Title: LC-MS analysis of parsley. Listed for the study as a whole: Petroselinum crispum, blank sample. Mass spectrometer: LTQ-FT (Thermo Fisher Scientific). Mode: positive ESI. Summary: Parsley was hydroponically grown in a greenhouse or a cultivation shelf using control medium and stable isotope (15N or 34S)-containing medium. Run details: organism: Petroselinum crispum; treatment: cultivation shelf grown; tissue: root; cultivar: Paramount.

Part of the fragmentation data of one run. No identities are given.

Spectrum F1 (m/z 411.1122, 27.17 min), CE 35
[213.180] 0.164;
[231.059] 0.129;
[249.145] 0.064;
[264.211] 0.086;
[365.118] 0.052;
[369.231] 0.065;
[375.122] 0.120;
[392.712] 1.000;
[393.365] 0.412;
[396.121] 0.066

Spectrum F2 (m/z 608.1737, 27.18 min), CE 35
[317.106] 0.262;
[427.167] 0.015;
[446.248] 1.000;
[479.155] 0.065;
[524.117] 0.012;
[533.177] 0.019;
[575.359] 0.012;
[590.279] 0.032

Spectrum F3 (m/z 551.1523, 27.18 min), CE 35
[171.054] 0.055;
[260.113] 0.117;
[389.170] 1.000;
[533.052] 0.059

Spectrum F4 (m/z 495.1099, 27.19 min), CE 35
[319.232] 0.064;
[347.426] 0.013;
[363.249] 0.027;
[365.238] 0.015;
[380.409] 0.011;
[409.218] 0.039;
[451.149] 1.000;
[476.219] 0.054;
[477.192] 0.040;
[477.851] 0.023

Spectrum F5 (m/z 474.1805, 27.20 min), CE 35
[212.980] 0.023;
[230.949] 0.094;
[248.947] 0.098;
[357.021] 0.031;
[374.269] 0.037;
[374.998] 0.136;
[392.975] 0.536;
[410.120] 0.132;
[410.904] 1.000;
[456.427] 0.026

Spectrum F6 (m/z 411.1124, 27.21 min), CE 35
[213.078] 0.142;
[231.020] 0.344;
[249.058] 0.168;
[292.295] 0.093;
[365.232] 0.147;
[374.908] 0.168;
[379.308] 0.070;
[392.276] 0.202;
[393.046] 1.000;
[401.788] 0.073

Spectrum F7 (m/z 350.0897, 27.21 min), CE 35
[170.068] 0.129;
[188.013] 1.000;
[303.694] 0.011;
[332.145] 0.012;
[341.120] 0.010

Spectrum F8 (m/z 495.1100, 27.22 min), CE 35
[244.207] 0.023;
[305.334] 0.016;
[319.211] 0.081;
[365.267] 0.014;
[409.248] 0.027;
[449.154] 0.021;
[451.271] 1.000;
[476.239] 0.052;
[477.243] 0.031;
[485.304] 0.024

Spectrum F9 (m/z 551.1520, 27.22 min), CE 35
[171.043] 0.061;
[260.035] 0.143;
[375.301] 0.011;
[389.131] 1.000;
[422.036] 0.019;
[431.263] 0.016;
[505.429] 0.013;
[532.352] 0.011;
[533.271] 0.042

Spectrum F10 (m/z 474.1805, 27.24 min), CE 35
[213.098] 0.017;
[230.963] 0.102;
[248.994] 0.067;
[357.021] 0.033;
[374.299] 0.023;
[375.021] 0.149;
[392.889] 0.506;
[409.291] 0.011;
[410.828] 1.000;
[456.251] 0.032

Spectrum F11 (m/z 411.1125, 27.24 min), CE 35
[213.087] 0.099;
[231.055] 0.148;
[249.046] 0.065;
[292.197] 0.066;
[305.320] 0.070;
[374.274] 0.082;
[375.251] 0.176;
[392.280] 0.081;
[392.987] 1.000;
[394.239] 0.083

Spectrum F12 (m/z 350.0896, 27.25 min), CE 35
[169.986] 0.137;
[187.989] 1.000
